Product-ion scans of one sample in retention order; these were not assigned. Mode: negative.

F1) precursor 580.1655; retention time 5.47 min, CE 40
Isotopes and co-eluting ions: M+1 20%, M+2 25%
203.0872 = 83
202.0788 = 100
201.0717 = 34
154.0125 = 4

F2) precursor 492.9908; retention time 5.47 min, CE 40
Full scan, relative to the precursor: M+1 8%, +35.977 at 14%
328.9842 = 11
246.9820 = 13
203.0870 = 90
202.0788 = 100
201.0715 = 42
201.0269 = 5
141.0174 = 8
59.0139 = 14

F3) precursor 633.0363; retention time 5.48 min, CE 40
386.9485 = 5
304.9411 = 4
222.9368 = 6
203.0869 = 83
202.0788 = 100
201.0717 = 33
201.0273 = 4
141.0166 = 17
59.0140 = 13

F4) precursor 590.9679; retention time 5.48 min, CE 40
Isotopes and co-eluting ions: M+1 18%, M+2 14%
328.9844 = 8
246.9816 = 10
203.0872 = 78
202.0788 = 100
201.0713 = 41
141.0172 = 11
59.0140 = 12

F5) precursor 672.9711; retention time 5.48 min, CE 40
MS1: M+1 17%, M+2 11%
328.9841 = 7
246.9819 = 9
203.0874 = 78
202.0788 = 100
201.0716 = 35
141.0171 = 6
59.0142 = 6

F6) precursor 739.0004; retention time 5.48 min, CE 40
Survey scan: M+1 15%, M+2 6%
410.9888 = 7
328.9828 = 5
246.9819 = 9
203.0867 = 88
202.0788 = 100
201.0709 = 42
141.0174 = 5

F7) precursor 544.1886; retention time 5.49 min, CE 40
445.9882 = 4
278.8708 = 6
203.0872 = 96
202.1030 = 5
202.0788 = 100
201.0716 = 39
158.9258 = 6

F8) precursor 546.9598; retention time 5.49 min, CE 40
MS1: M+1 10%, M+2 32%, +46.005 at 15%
344.9129 = 6
203.0870 = 83
202.0788 = 100
201.0717 = 35
78.9593 = 8

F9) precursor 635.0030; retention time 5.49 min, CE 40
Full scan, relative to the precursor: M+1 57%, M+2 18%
388.9935 = 6
306.9889 = 8
203.0867 = 85
202.0788 = 100
201.0719 = 41
199.0084 = 8
117.0046 = 13
59.0145 = 4

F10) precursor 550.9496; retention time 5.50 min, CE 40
386.9405 = 6
305.0206 = 4
223.0207 = 5
203.0865 = 91
202.1028 = 5
202.0788 = 100
201.0712 = 40
141.0172 = 22
59.0139 = 22

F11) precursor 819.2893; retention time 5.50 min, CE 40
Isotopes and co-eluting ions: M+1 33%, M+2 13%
203.0869 = 76
202.0788 = 100
201.0715 = 46

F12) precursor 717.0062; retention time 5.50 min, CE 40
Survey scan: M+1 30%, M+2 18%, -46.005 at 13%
388.9922 = 6
306.9913 = 8
203.0870 = 93
202.0788 = 100
201.0715 = 42
199.0087 = 7
117.0048 = 9

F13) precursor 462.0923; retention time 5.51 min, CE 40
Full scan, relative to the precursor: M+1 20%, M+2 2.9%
462.0942 = 25
203.0872 = 76
202.0788 = 100
201.0718 = 29
96.9603 = 17

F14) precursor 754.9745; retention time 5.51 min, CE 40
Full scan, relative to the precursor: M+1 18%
410.9856 = 5
246.9827 = 6
203.0871 = 82
202.0788 = 100
201.0714 = 41
141.0173 = 7

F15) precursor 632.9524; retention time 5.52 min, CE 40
606.9064 = 4
386.9449 = 4
203.0870 = 92
202.0788 = 100
201.0715 = 39
141.0168 = 17
59.0140 = 13

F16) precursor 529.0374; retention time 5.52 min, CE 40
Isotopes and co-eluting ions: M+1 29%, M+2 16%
283.0320 = 5
203.0871 = 92
202.0788 = 100
201.0714 = 40
201.0262 = 11
200.9557 = 5
59.0141 = 11

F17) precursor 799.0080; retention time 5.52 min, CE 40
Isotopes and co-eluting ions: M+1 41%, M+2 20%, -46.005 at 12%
306.9883 = 5
203.0869 = 84
202.0788 = 100
201.0716 = 36
117.0045 = 7

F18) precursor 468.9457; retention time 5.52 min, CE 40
304.9408 = 5
223.0185 = 4
203.0868 = 87
202.0788 = 100
201.0719 = 41
141.0171 = 26
59.0139 = 26

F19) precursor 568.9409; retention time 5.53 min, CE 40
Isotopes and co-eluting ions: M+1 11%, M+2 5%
203.0870 = 82
202.0788 = 100
201.0713 = 35
117.0052 = 5

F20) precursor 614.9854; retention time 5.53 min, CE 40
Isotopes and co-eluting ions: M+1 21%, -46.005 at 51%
203.0872 = 80
202.0788 = 100
201.0717 = 40
59.0144 = 6

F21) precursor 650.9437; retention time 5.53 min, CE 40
306.9883 = 5
284.8935 = 5
203.0870 = 80
202.0788 = 100
201.0712 = 37
199.0060 = 5
117.0044 = 7

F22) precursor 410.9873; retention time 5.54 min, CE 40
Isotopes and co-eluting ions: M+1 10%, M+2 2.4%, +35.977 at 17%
328.9862 = 8
246.9810 = 30
203.0871 = 87
202.0788 = 100
201.0715 = 43
141.0168 = 19
59.0139 = 32

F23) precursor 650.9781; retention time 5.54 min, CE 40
203.0867 = 96
202.0788 = 100
201.0713 = 46
117.0047 = 5
78.9592 = 5

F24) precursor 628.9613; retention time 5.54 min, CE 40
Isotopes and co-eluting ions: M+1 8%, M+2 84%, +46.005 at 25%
203.0871 = 81
202.0788 = 100
201.0714 = 35
78.9593 = 10

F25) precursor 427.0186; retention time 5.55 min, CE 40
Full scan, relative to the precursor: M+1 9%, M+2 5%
203.0874 = 86
202.0788 = 100
201.0718 = 38
141.0176 = 15
78.9592 = 5
59.0140 = 16

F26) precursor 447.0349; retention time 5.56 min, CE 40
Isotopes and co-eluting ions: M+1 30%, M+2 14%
365.0724 = 4
203.0870 = 86
202.0788 = 100
201.0716 = 41
201.0266 = 23
78.9592 = 5
59.0138 = 16

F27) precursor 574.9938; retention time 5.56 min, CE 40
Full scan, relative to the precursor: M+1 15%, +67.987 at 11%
328.9842 = 6
246.9808 = 7
203.0874 = 81
202.0788 = 100
201.0713 = 37
59.0140 = 4

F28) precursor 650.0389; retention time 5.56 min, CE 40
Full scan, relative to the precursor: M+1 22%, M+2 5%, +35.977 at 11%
607.0266 = 14
322.9312 = 10
262.9100 = 45
240.9284 = 9
238.9106 = 32
203.0867 = 91
202.0788 = 100
201.0711 = 40
180.9074 = 27
78.9591 = 84

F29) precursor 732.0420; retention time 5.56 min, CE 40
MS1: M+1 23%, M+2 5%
650.0419 = 27
607.0334 = 11
282.0405 = 11
262.9106 = 27
238.9109 = 20
203.0874 = 84
202.0788 = 100
201.0718 = 40
180.9076 = 16
78.9592 = 46

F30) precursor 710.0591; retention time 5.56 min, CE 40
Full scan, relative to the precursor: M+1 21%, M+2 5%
650.0340 = 29
607.0280 = 8
282.0370 = 5
262.9094 = 15
238.9091 = 6
203.0870 = 83
202.0788 = 100
201.0716 = 36
180.9082 = 5
78.9591 = 32

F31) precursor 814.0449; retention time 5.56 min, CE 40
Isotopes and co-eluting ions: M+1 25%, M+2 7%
694.0078 = 7
672.0208 = 9
650.0361 = 13
262.9103 = 15
260.8938 = 8
238.9113 = 10
203.0872 = 93
202.0788 = 100
201.0710 = 48
78.9592 = 26

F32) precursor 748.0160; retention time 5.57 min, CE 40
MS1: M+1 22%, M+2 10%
748.0183 = 6
650.0396 = 10
628.0552 = 10
282.0378 = 9
262.9100 = 11
203.0870 = 87
202.1031 = 7
202.0788 = 100
201.0713 = 45
78.9591 = 25

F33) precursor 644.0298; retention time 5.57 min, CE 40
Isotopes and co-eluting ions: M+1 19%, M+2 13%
644.0305 = 44
601.0239 = 18
417.9698 = 11
300.0486 = 21
282.0399 = 14
203.0868 = 100
202.0788 = 98
201.0714 = 43
96.9698 = 21
78.9591 = 98

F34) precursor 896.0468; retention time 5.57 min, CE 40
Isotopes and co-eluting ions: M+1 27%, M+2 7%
203.0873 = 92
202.0788 = 100
201.0717 = 37
78.9593 = 10

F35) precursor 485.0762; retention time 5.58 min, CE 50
203.0872 = 79
202.0788 = 100
201.0718 = 37
59.0140 = 5

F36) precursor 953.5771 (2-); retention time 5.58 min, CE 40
628.0566 = 25
606.0757 = 17
282.0388 = 11
240.9295 = 11
203.0869 = 94
202.0788 = 100
201.0718 = 41
198.9178 = 9
96.9697 = 10
78.9591 = 54

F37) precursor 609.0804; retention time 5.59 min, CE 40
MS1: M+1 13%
609.0822 = 75
387.9919 = 9
203.0868 = 37
202.0788 = 46
201.0714 = 16
160.9297 = 16
158.9255 = 34
96.9696 = 15
80.9633 = 19
78.9591 = 100

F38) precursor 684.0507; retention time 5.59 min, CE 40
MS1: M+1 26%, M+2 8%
684.0519 = 28
648.0318 = 12
444.9514 = 33
382.9969 = 15
282.0391 = 20
203.0873 = 52
202.0788 = 64
201.0716 = 28
96.9697 = 11
78.9592 = 100

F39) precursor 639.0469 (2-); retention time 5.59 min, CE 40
650.0389 = 11
628.0568 = 25
401.9983 = 10
282.0380 = 8
262.9112 = 15
240.9279 = 9
203.0870 = 92
202.0788 = 100
201.0714 = 44
78.9590 = 41

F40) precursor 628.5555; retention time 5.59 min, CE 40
585.0489 = 12
424.9762 = 12
401.9967 = 16
240.9288 = 19
203.0868 = 44
202.0788 = 44
201.0714 = 18
198.9182 = 21
96.9697 = 17
78.9591 = 100

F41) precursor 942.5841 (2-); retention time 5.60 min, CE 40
628.0529 = 6
606.0735 = 21
384.9851 = 7
282.0401 = 5
203.0872 = 82
202.0788 = 100
201.0711 = 36
158.9252 = 7
96.9701 = 5
78.9593 = 19

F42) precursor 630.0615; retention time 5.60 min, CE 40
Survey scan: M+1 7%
630.0622 = 31
587.0485 = 7
240.9285 = 7
203.0870 = 87
202.0788 = 100
201.0714 = 35
198.9177 = 4
96.9700 = 10
80.9632 = 4
78.9590 = 44

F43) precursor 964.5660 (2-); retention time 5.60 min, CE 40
730.0088 = 8
628.0544 = 13
282.0370 = 6
203.0868 = 90
202.0788 = 100
201.0715 = 35
198.9184 = 4
96.9698 = 9
78.9590 = 27

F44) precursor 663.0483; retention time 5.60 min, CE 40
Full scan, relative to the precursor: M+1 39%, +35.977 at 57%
402.9974 = 6
323.0296 = 4
203.0867 = 82
202.0788 = 100
201.0711 = 34
158.9259 = 6
78.9592 = 10

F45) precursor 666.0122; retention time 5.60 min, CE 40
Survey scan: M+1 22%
623.0103 = 4
338.9037 = 5
278.8849 = 9
236.8727 = 4
203.0872 = 84
202.0788 = 100
201.0711 = 47
96.9696 = 4
78.9591 = 34

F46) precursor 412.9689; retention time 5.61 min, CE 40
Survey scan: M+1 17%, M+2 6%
412.9693 = 8
203.0871 = 93
202.0788 = 100
201.0717 = 45
196.8952 = 48
180.9001 = 7
78.9593 = 7

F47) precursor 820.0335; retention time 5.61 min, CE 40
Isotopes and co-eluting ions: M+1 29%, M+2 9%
730.0097 = 5
628.0516 = 8
203.0869 = 89
202.0788 = 100
201.0715 = 41
96.9696 = 5
78.9590 = 14

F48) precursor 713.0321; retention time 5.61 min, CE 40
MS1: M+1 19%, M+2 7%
628.0585 = 7
203.0871 = 87
202.0788 = 100
201.0717 = 38
78.9593 = 11

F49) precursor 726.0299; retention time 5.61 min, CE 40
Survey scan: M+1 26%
628.0533 = 6
203.0873 = 82
202.0788 = 100
201.0713 = 41
78.9593 = 8

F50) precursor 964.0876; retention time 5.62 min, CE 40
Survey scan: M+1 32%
730.0050 = 12
628.0526 = 13
313.0444 = 8
282.0402 = 5
240.9282 = 6
203.0873 = 90
202.0788 = 100
201.0717 = 37
96.9698 = 19
78.9591 = 33

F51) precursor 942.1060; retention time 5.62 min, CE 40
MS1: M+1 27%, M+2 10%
606.0778 = 25
272.9575 = 5
203.0868 = 97
202.0788 = 100
201.0714 = 40
158.9254 = 9
96.9699 = 9
78.9592 = 21

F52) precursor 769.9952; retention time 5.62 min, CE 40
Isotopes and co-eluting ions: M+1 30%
203.0872 = 88
202.1031 = 5
202.0788 = 100
201.0715 = 38
96.9697 = 4
61.9883 = 9

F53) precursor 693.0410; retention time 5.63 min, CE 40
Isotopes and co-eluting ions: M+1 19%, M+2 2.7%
476.9651 = 20
332.9120 = 12
302.9034 = 26
260.8923 = 100
203.0869 = 77
202.0788 = 93
201.0713 = 34
143.0461 = 13
96.9697 = 18
78.9591 = 45

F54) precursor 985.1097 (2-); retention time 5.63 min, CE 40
649.0795 = 15
414.9940 = 10
313.0449 = 90
203.0871 = 58
202.0788 = 65
201.0712 = 26
138.9802 = 22
101.0362 = 6
96.9697 = 100
78.9592 = 45

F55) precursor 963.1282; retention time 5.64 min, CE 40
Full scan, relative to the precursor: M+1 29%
649.0786 = 8
414.9911 = 7
313.0442 = 94
240.9169 = 7
203.0865 = 65
202.0788 = 72
201.0715 = 26
138.9803 = 19
96.9696 = 100
78.9591 = 45

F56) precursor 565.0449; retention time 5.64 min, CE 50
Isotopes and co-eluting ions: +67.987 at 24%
203.0871 = 79
202.0788 = 100
201.0717 = 35
96.9695 = 13
78.9594 = 10

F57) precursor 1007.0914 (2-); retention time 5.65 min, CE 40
322.8498 = 10
313.0445 = 11
238.9112 = 5
203.0868 = 100
202.0788 = 99
201.0714 = 40
143.0459 = 4
96.9697 = 9
78.9592 = 11

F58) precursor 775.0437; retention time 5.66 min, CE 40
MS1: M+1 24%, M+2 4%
498.9464 = 8
260.8934 = 6
203.0868 = 95
202.0788 = 100
201.0717 = 40
143.0465 = 5
78.9593 = 5

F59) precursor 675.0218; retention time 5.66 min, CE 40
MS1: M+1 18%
360.9708 = 13
313.0443 = 11
203.0871 = 80
202.1031 = 4
202.0788 = 100
201.0711 = 43
198.9182 = 4
96.9698 = 15
78.9590 = 19

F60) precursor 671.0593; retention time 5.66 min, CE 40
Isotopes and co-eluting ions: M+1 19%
203.0869 = 94
202.0788 = 100
201.0711 = 44
96.9695 = 6
78.9590 = 6

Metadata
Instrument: Thermo Orbitrap Exploris 120
Sample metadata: run type: pooled QC; material: Tumor cells; chromatography: HILIC; Atlantis Premier BEH Z-HILIC Column (2.1 × 100 mm, 1.7 μm)
Project: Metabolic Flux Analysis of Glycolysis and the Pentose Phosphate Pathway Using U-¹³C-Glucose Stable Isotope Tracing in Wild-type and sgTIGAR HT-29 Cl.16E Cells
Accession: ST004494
